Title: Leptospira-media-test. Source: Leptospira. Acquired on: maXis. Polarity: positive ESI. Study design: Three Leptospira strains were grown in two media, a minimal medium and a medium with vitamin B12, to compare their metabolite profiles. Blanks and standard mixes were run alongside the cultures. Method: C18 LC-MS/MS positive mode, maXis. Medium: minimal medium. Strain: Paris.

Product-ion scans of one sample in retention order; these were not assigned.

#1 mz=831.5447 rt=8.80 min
<moz>831.5436 312.2959 311.2961</moz>
<h>1000 10 8</h>

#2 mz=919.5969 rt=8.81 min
<moz>919.5950 311.2943 312.2960 133.0866 355.3205 901.6508 313.3013 443.3675 221.1360 177.1096 902.6342</moz>
<h>1000 384 79 38 22 17 17 17 16 14 13</h>

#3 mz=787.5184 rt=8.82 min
<moz>787.5167 311.2992 312.2975</moz>
<h>1000 8 5</h>

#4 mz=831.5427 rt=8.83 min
<moz>831.5437 311.2931 312.2953 829.0460</moz>
<h>1000 26 19 7</h>

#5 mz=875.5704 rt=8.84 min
<moz>311.2949 875.5685 312.2991 133.0874 177.1119 355.3220 857.6200 313.3025 221.1370 89.0591 858.6197 443.3729</moz>
<h>1000 949 206 147 46 36 31 29 24 22 21 17</h>

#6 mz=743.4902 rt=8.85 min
<moz>743.4911 312.2980</moz>
<h>1000 5</h>

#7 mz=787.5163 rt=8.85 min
<moz>787.5165 311.2968 312.2957</moz>
<h>1000 28 8</h>

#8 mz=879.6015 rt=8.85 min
<moz>879.6008 312.2974 311.2956 876.5749 875.5637 877.5821 313.2971</moz>
<h>1000 33 31 25 11 9 8</h>

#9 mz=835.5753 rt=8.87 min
<moz>835.5748 312.2973 311.2931 832.5458 831.5434 833.5434 313.3030</moz>
<h>1000 22 20 17 9 7 6</h>

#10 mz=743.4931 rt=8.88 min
<moz>743.4929 311.2969 312.2996 603.5350</moz>
<h>1000 140 33 17</h>

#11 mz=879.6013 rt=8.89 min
<moz>879.6016 876.5739 875.5701 311.2932 312.2989 877.5740</moz>
<h>1000 63 34 30 30 23</h>

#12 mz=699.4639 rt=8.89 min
<moz>699.4654 184.0733 384.3242 311.2883</moz>
<h>1000 107 28 20</h>

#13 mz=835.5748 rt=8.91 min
<moz>835.5756 832.5489 312.2963 831.5418 311.2981 833.5507 313.3033</moz>
<h>1000 48 25 24 20 15 6</h>

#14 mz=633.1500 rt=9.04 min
<moz>633.1491 357.0679 356.0723 355.0705 223.0654 301.0620 299.0616 300.0593 361.0272 285.0114 225.0609 358.0713 287.0062 359.0333</moz>
<h>1000 175 100 99 96 89 78 71 71 68 64 57 57 52</h>

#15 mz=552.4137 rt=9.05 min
<moz>552.4136 550.6272</moz>
<h>1000 330</h>

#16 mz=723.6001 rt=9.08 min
<moz>723.6002 721.2010</moz>
<h>1000 20</h>

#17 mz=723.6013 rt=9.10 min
<moz>723.5994 721.2057</moz>
<h>1000 32</h>

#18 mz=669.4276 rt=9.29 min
<moz>669.4303 667.4056 622.0388 646.4288</moz>
<h>1000 146 62 53</h>

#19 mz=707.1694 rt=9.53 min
<moz>707.1695 357.0671 184.0737 356.0717 299.0580 355.0726 373.1109 301.0596 224.0674 223.0690 287.0079 360.0292 361.0231 225.0655</moz>
<h>1000 201 152 87 79 63 63 60 59 58 55 52 52 44</h>

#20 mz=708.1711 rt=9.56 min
<moz>708.1685 356.0710 357.0660 301.0612 358.0621 432.0931 361.0284 299.0618 223.0625 355.0737 300.0647 381.3795 359.0428 304.0161</moz>
<h>1000 76 76 72 53 50 48 45 42 42 38 37 36 35</h>

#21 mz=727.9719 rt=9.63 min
<moz>727.9718 704.4783</moz>
<h>1000 119</h>

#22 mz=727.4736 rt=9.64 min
<moz>727.4730 184.0751 704.9634 704.4670</moz>
<h>1000 65 51 47</h>

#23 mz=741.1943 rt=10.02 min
<moz>299.0633 359.0299 167.0557 239.0961 355.0711 415.0348 149.0445 300.0631 225.0444 360.0317 344.9781 301.0559 168.0578 281.0529</moz>
<h>1000 685 427 295 286 272 218 203 197 155 149 149 114 112</h>

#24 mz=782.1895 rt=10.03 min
<moz>782.1853 355.0707 356.0739 299.0615 357.0647 301.0638 361.0265 285.0121 372.1024 223.0627 358.0715 300.0610 359.0315 362.0234</moz>
<h>1000 321 233 200 188 152 145 117 105 103 98 95 87 80</h>

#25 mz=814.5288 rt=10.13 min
<moz>814.5342 200.1195 133.0872</moz>
<h>1000 45 36</h>

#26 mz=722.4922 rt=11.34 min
<moz>551.3284 607.3918 495.2662 663.4544 685.4340 608.3945 552.3335 664.4599 496.2722 686.4404 439.2053 553.3365 609.3967 665.4619</moz>
<h>1000 913 721 675 520 460 403 338 227 109 93 82 76 62</h>
